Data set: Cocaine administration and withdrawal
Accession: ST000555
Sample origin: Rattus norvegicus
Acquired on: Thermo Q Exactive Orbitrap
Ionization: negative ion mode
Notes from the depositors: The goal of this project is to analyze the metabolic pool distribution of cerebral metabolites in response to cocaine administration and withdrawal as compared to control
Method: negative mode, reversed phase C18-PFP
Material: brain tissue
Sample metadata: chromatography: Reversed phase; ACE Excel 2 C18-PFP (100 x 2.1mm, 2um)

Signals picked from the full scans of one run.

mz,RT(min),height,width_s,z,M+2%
249.0,3.86,6.3e3,2,-,-
683.5,3.86,6.0e3,3,-,-
364.2,3.87,1.6e4,2,1,-
940.8,3.87,8.7e3,3,1,-
312.2,3.87,8.5e3,2,-,-
749.0,3.87,7.8e3,4,-,-
860.3,3.87,7.0e3,4,-,-
570.3,3.88,1.3e4,2,1,17
317.3,3.88,6.1e3,2,-,-
860.8,3.88,6.1e3,3,-,-
813.4,3.88,2.5e4,2,-,-
346.1,3.88,1.4e4,2,1,-
808.9,3.88,8.2e3,3,-,-
807.4,3.88,7.1e3,2,-,-
650.5,3.89,3.7e4,2,1,-
477.3,3.89,2.9e4,2,1,-
708.4,3.89,1.4e4,4,-,-
808.4,3.89,1.1e4,3,-,-
813.9,3.89,9.5e3,2,-,-
430.4,3.89,9.3e3,3,1,-
499.3,3.89,8.8e3,2,1,-
931.1,3.89,5.7e3,5,-,-
796.8,3.90,2.3e4,3,-,-
885.2,3.90,9.6e3,3,1,-
930.9,3.90,8.4e3,4,-,-
493.4,3.90,6.0e3,3,-,-
698.1,3.91,6.7e3,3,-,-
517.8,3.92,7.0e3,3,-,-
373.3,3.93,9.0e3,3,-,-
596.5,3.93,7.9e3,3,-,-
198.2,3.93,7.4e3,2,-,-
350.3,3.93,5.8e3,3,-,-
614.7,3.93,5.5e3,6,-,-
852.6,3.93,1.5e4,5,-,-
586.1,3.93,1.2e4,3,-,-
809.5,3.93,1.2e4,4,-,-
781.6,3.93,8.2e3,4,-,-
518.3,3.93,6.5e3,4,-,-
150.1,3.93,6.2e3,2,-,-
853.1,3.94,1.8e4,3,1,-
639.4,3.94,1.4e4,3,-,-
483.2,3.94,1.0e4,2,1,-
849.5,3.95,1.3e4,2,-,-
637.2,3.95,9.0e3,3,-,-
975.8,3.95,6.4e3,5,-,-
920.5,3.95,5.7e3,3,-,-
544.1,3.96,3.3e4,3,1,-
629.7,3.96,1.2e4,1,1,-
636.8,3.96,7.6e3,4,-,-
676.1,3.96,7.3e3,3,1,-
739.1,3.96,5.4e3,3,-,-
980.8,3.97,3.6e4,3,1,5
584.6,3.97,2.7e4,3,-,-
265.0,3.97,2.0e4,2,1,-
991.8,3.97,7.4e3,4,-,-
974.9,3.98,3.0e4,2,-,-
834.2,3.98,7.9e3,2,-,-
469.3,3.98,6.1e3,3,-,-
274.1,3.99,1.3e4,3,1,-
242.2,3.99,1.2e4,2,-,-
838.2,3.99,8.9e3,4,-,-
413.2,3.99,5.9e3,3,-,-
670.1,3.99,5.8e3,3,-,-
444.3,4.00,1.5e4,2,1,19
863.3,4.00,1.1e4,3,-,-
298.2,4.00,8.6e3,2,1,-
862.7,4.01,2.8e4,2,-,-
646.9,4.01,1.4e4,2,-,-
350.3,4.01,8.9e3,2,-,-
895.5,4.01,8.2e3,3,-,-
930.3,4.02,2.6e4,3,-,-
642.7,4.02,5.9e3,3,-,-
697.7,4.03,1.9e4,2,-,-
392.3,4.03,1.7e4,2,1,16
333.2,4.03,9.8e3,3,-,-
574.5,4.03,1.4e4,2,-,-
806.8,4.03,1.2e4,2,1,-
883.6,4.04,2.7e4,3,1,22
757.9,4.04,1.5e4,3,-,-
791.4,4.04,8.9e3,5,1,-
568.2,4.04,7.0e3,5,-,-
282.2,4.04,6.0e3,2,-,-
698.4,4.04,6.0e3,5,-,-
442.3,4.05,1.6e4,2,1,-
758.2,4.05,8.8e3,3,-,-
676.1,4.05,5.4e3,6,-,-
332.1,4.06,2.5e4,2,-,-
845.4,4.06,2.1e4,3,-,-
794.5,4.06,2.0e4,3,1,-
948.4,4.06,1.6e4,3,-,-
635.4,4.06,1.0e4,1,1,-
161.1,4.06,7.8e3,3,-,-
825.1,4.06,5.4e3,4,1,-
733.5,4.07,1.1e4,4,-,-
317.2,4.07,9.4e3,2,-,-
784.6,4.07,5.6e3,4,-,-
754.3,4.07,5.6e3,4,-,-
754.8,4.08,9.2e3,3,-,-
253.1,4.08,9.1e3,3,1,-
978.6,4.08,6.1e3,4,-,-
918.2,4.08,5.5e3,4,-,-
155.1,4.09,1.6e4,3,-,-
410.2,4.09,9.3e3,3,-,-
565.6,4.09,7.8e3,3,-,-
413.3,4.09,7.5e3,4,1,-
272.7,4.09,5.4e3,3,-,-
271.3,4.10,1.4e4,2,-,-
984.3,4.10,9.9e3,2,-,-
637.2,4.10,7.5e3,3,-,-
985.7,4.10,6.6e3,2,1,-
806.4,4.10,6.5e3,5,-,-
828.7,4.10,6.4e3,3,-,-
983.7,4.10,6.0e3,3,1,-
531.2,4.11,2.6e4,3,1,15
614.8,4.11,1.1e4,3,1,-
321.2,4.11,1.1e4,2,1,-
401.3,4.11,7.7e3,2,-,-
340.3,4.12,8.4e3,2,-,-
592.9,4.12,8.0e3,2,-,-
773.9,4.12,7.8e3,4,-,-
782.4,4.12,5.9e3,3,1,-
143.1,4.13,2.9e4,2,1,-
839.2,4.13,1.9e4,3,1,-
628.9,4.13,1.7e4,2,-,-
838.5,4.13,1.6e4,4,-,-
442.2,4.13,1.0e4,2,1,-
679.7,4.13,6.9e3,3,-,-
804.5,4.13,6.2e3,5,-,-
930.3,4.13,5.9e3,4,1,-
274.1,4.13,2.7e4,2,1,-
906.3,4.13,1.7e4,3,-,-
141.1,4.13,1.7e4,2,1,-
145.0,4.13,1.2e4,6,-,-
296.6,4.13,1.1e4,2,-,-
879.8,4.13,7.2e3,2,-,-
819.3,4.13,7.0e3,3,1,-
767.3,4.13,5.7e3,2,-,-
700.8,4.14,3.2e4,3,-,-
594.3,4.14,2.5e4,2,-,-
906.8,4.14,1.0e4,4,-,-
616.3,4.14,6.8e3,2,-,-
886.6,4.14,6.5e3,4,-,-
768.5,4.15,2.3e4,2,1,16
949.5,4.15,1.1e4,2,-,-
294.1,4.15,8.9e3,2,-,-
197.1,4.15,7.9e3,2,-,-
769.3,4.15,5.9e3,3,-,-
950.2,4.16,1.7e4,3,-,-
749.2,4.16,8.0e3,2,-,-
712.3,4.16,8.7e3,3,-,-
127.0,4.16,7.1e3,2,-,-
762.8,4.16,6.6e3,3,1,-
466.3,4.17,1.1e4,2,-,-
528.4,4.17,6.8e3,4,1,-
589.4,4.18,9.4e3,2,1,-
314.2,4.19,2.0e4,2,1,-
791.3,4.20,7.9e3,4,1,-
385.1,4.21,1.9e4,2,1,15
493.3,4.21,9.8e3,3,1,-
257.3,4.21,9.8e3,2,1,17
411.3,4.21,7.9e3,2,-,-
250.6,4.21,7.6e3,7,-,-
235.2,4.21,7.5e3,3,-,-
332.2,4.21,5.7e3,3,-,-
730.7,4.22,5.8e3,2,-,-
468.3,4.22,5.7e3,2,-,-
338.2,4.22,5.7e3,3,-,-
256.5,4.22,5.6e3,4,-,-
436.4,4.24,8.4e3,3,1,21
871.8,4.24,7.9e3,2,-,-
297.2,4.24,6.9e3,3,-,-
596.4,4.24,6.4e3,2,1,-
206.8,4.24,8.7e3,3,-,-
224.1,4.25,1.4e4,2,-,-
941.2,4.25,5.4e3,3,1,-
803.7,4.26,1.5e4,4,-,-
602.8,4.27,2.5e4,3,-,-
413.3,4.27,2.2e4,3,-,-
603.4,4.27,8.8e3,3,-,-
676.6,4.27,8.7e3,2,-,-
357.3,4.28,3.4e4,2,1,-
281.2,4.28,2.4e4,3,1,-
431.3,4.29,2.2e4,2,1,-
571.4,4.31,8.6e3,3,1,-
274.2,4.31,6.4e3,3,-,-
471.3,4.31,1.6e4,2,-,-
347.3,4.31,7.3e3,2,-,-
487.3,4.33,2.0e4,2,1,-
404.3,4.33,1.1e4,2,-,-
509.3,4.33,5.5e3,3,-,-
314.1,4.34,8.4e3,2,1,-
442.2,4.34,6.3e3,2,-,-
423.3,4.35,1.7e4,3,1,-
414.4,4.35,1.5e4,3,1,-
410.3,4.35,1.2e4,4,1,-
224.2,4.35,6.4e3,3,-,-
183.1,4.35,5.9e3,3,-,-
227.2,4.35,9.3e3,6,-,-
744.9,4.36,9.6e3,2,-,-
743.9,4.36,6.8e3,2,-,-
345.2,4.36,5.8e3,6,-,-
344.2,4.36,5.6e3,2,-,-
467.3,4.36,5.4e3,6,-,-
252.1,4.37,1.2e4,3,-,-
226.1,4.37,8.7e3,2,-,-
329.3,4.37,7.7e3,3,-,-
351.2,4.38,1.1e4,3,1,-
242.2,4.38,8.8e3,2,-,-
342.1,4.39,6.3e3,3,-,-
229.1,4.39,2.4e4,2,1,5
307.2,4.40,3.6e4,2,1,-
413.3,4.40,1.4e4,2,-,-
391.0,4.40,1.0e4,2,-,-
206.2,4.40,8.5e3,2,-,-
496.7,4.40,7.8e3,2,-,-
390.2,4.40,6.9e3,2,-,-
615.2,4.40,5.7e3,3,1,-
331.2,4.41,1.6e4,2,-,-
332.2,4.41,6.1e3,2,-,-
346.1,4.42,8.1e3,3,-,-
297.2,4.42,1.5e4,2,1,-
330.2,4.42,5.5e3,3,-,-
350.3,4.43,6.2e3,2,-,-
959.2,4.44,5.8e3,6,-,-
970.5,4.45,1.8e4,3,1,-
189.1,4.45,9.9e3,3,1,-
187.1,4.46,2.8e4,2,-,-
493.3,4.46,2.2e4,2,1,-
235.2,4.46,2.2e4,2,1,-
188.1,4.46,1.8e4,2,-,-
304.2,4.46,1.5e4,2,1,-
466.3,4.46,9.3e3,2,-,-
970.8,4.46,8.6e3,3,-,-
154.2,4.46,6.4e3,2,-,-
214.1,4.46,5.7e3,2,-,-
239.1,4.46,6.5e3,4,-,-
808.8,4.47,7.2e3,5,-,-
338.3,4.48,1.0e4,3,-,-
354.2,4.49,7.4e3,2,-,-
859.2,4.49,6.2e3,3,-,-
943.7,4.50,1.4e4,3,-,-
944.3,4.50,9.4e3,4,-,-
447.3,4.50,9.1e3,2,1,-
955.1,4.50,7.2e3,3,1,-
314.2,4.50,7.1e3,2,-,-
943.4,4.50,6.9e3,5,-,-
235.3,4.52,2.8e4,2,-,-
515.3,4.52,2.6e4,2,1,13
598.8,4.52,1.1e4,3,-,-
449.3,4.52,1.1e4,2,-,-
528.4,4.52,1.0e4,2,1,-
621.2,4.52,6.7e3,2,1,-
550.1,4.52,5.5e3,7,1,-
424.3,4.53,1.7e4,2,1,-
390.2,4.53,6.4e3,4,-,-
392.2,4.53,3.2e4,2,1,-
355.2,4.53,1.1e4,2,-,-
166.1,4.53,1.0e4,2,-,-
444.3,4.54,2.6e4,2,1,23
367.2,4.54,1.2e4,2,1,-
466.2,4.54,7.0e3,2,-,-
268.1,4.54,6.8e3,2,-,-
607.4,4.55,6.6e3,2,-,-
340.3,4.55,6.0e3,4,-,-
761.3,4.56,1.9e4,3,-,-
341.2,4.56,1.5e4,2,1,-
436.3,4.56,7.7e3,2,-,-
952.5,4.57,1.4e4,4,-,-
174.2,4.57,8.3e3,2,-,-
634.1,4.57,6.3e3,4,-,-
211.1,4.57,1.9e4,2,-,-
246.1,4.57,1.6e4,3,-,-
505.3,4.57,1.1e4,2,1,-
704.8,4.57,6.3e3,7,-,-
869.0,4.57,5.4e3,4,-,-
283.2,4.58,9.9e3,3,-,-
215.2,4.58,6.8e3,2,-,-
403.3,4.59,9.1e3,2,-,-
212.2,4.59,5.8e3,3,-,-
307.2,4.60,1.0e4,2,1,-
476.3,4.60,5.9e3,3,-,-
262.1,4.61,9.9e3,2,-,-
497.3,4.61,8.4e3,2,-,-
407.3,4.62,1.1e4,2,-,-
408.3,4.62,5.7e3,2,-,-
278.2,4.63,7.8e3,3,-,-
209.1,4.63,7.7e3,2,-,-
187.1,4.63,6.4e3,2,-,-
621.4,4.64,3.1e4,2,1,15
226.2,4.64,1.0e4,2,-,-
310.3,4.64,7.7e3,2,-,-
484.5,4.64,6.2e3,9,-,-
643.4,4.64,6.0e3,2,-,-
446.3,4.64,5.5e3,5,-,-
504.7,4.64,1.0e4,3,1,-
399.0,4.65,1.7e4,2,1,-
610.4,4.65,9.6e3,2,-,-
236.2,4.65,9.0e3,2,-,-
421.2,4.65,8.5e3,2,-,-
777.2,4.65,8.4e3,2,1,-
632.3,4.65,8.3e3,2,1,-
463.3,4.65,7.5e3,2,-,-
631.1,4.65,7.5e3,3,-,-
653.2,4.65,7.2e3,2,-,-
299.2,4.66,1.8e4,2,1,-
609.4,4.66,1.1e4,3,-,-
227.2,4.66,9.1e3,3,-,-
626.8,4.66,8.5e3,2,-,-
416.4,4.66,8.2e3,4,-,-
391.2,4.66,5.5e3,5,-,-
417.0,4.67,3.3e4,2,-,-
439.2,4.67,1.8e4,2,-,-
667.4,4.67,1.2e4,3,1,23
522.7,4.67,1.2e4,1,1,-
689.4,4.67,1.1e4,2,1,-
474.3,4.67,6.6e3,7,-,-
795.4,4.67,5.9e3,3,1,-
627.8,4.67,5.8e3,2,-,-
773.4,4.67,5.6e3,3,1,-
373.2,4.67,1.3e4,2,1,-
405.4,4.67,1.1e4,2,-,-
241.3,4.68,1.5e4,6,-,-
545.2,4.68,7.7e3,4,-,-
593.1,4.69,8.0e3,2,-,-
269.1,4.71,5.5e3,3,-,-
364.3,4.71,2.9e4,2,1,-
382.3,4.71,7.9e3,2,-,-
448.1,4.71,7.2e3,3,-,-
492.2,4.71,6.1e3,3,-,-
357.3,4.72,1.3e4,3,1,-
485.0,4.72,5.8e3,2,-,-
356.8,4.73,1.8e4,7,-,-
315.2,4.73,1.2e4,3,-,-
933.4,4.73,6.4e3,2,-,-
271.2,4.73,6.1e3,2,-,-
272.8,4.74,9.3e3,12,-,-
206.9,4.74,5.7e3,10,-,-
882.9,4.74,5.6e3,5,-,-
301.2,4.75,1.1e4,2,1,-
440.4,4.76,9.7e3,7,-,-
400.9,4.77,9.0e3,10,-,-
370.4,4.77,7.5e3,4,-,-
997.3,4.77,6.0e3,4,-,-
356.2,4.78,1.7e4,2,-,-
425.2,4.78,1.4e4,2,1,-
431.3,4.78,7.9e3,2,-,-
193.1,4.78,6.8e3,3,-,-
303.2,4.78,5.9e3,2,-,-
901.8,4.78,5.4e3,3,-,-
281.3,4.79,8.2e3,3,-,-
363.0,4.79,7.7e3,2,-,-
359.2,4.80,2.7e4,2,1,-
972.5,4.80,1.3e4,4,-,-
503.4,4.80,5.8e3,2,-,-
348.0,4.81,1.8e4,2,1,-
350.1,4.81,1.1e4,2,-,-
502.3,4.81,1.1e4,3,-,-
355.2,4.81,6.8e3,5,-,-
374.3,4.81,3.0e4,2,1,-
227.2,4.81,1.6e4,2,-,-
379.3,4.81,1.2e4,4,-,-
528.0,4.81,7.2e3,2,1,-
484.6,4.81,6.0e3,7,-,-
465.7,4.81,5.7e3,3,-,-
506.0,4.82,2.2e4,1,1,13
527.5,4.82,1.0e4,2,1,-
961.7,4.82,8.8e3,2,-,-
471.3,4.82,8.1e3,4,-,-
633.5,4.82,6.2e3,1,-,-
550.2,4.82,5.6e3,5,-,-
317.2,4.83,2.3e4,2,1,-
406.3,4.83,1.3e4,2,-,-
402.3,4.83,8.5e3,8,-,-
294.2,4.83,6.9e3,2,-,-
861.5,4.83,6.9e3,5,-,-
209.1,4.83,6.2e3,2,-,-
345.5,4.84,2.7e4,2,-,-
344.5,4.85,2.5e4,2,-,-
343.4,4.85,1.4e4,2,-,-
342.4,4.85,1.1e4,2,-,-
340.3,4.85,8.6e3,6,-,-
172.1,4.85,7.6e3,2,-,-
338.3,4.85,5.5e3,5,-,-
999.9,4.85,2.0e4,2,-,-
336.3,4.85,9.5e3,2,-,-
156.1,4.86,2.7e4,2,-,-
335.3,4.86,1.7e4,3,-,-
419.0,4.86,1.4e4,2,-,-
388.4,4.86,1.1e4,2,-,-
325.3,4.86,1.0e4,3,-,-
453.3,4.86,1.0e4,3,-,-
392.3,4.86,7.7e3,4,-,-
334.6,4.86,7.7e3,2,-,-
346.4,4.86,5.6e3,4,-,-
213.2,4.87,2.7e4,3,1,-
337.3,4.87,1.6e4,2,-,-
693.5,4.87,1.5e4,2,1,28
914.8,4.87,1.2e4,1,-,-
762.4,4.87,9.6e3,2,-,-
197.1,4.87,7.6e3,2,-,-
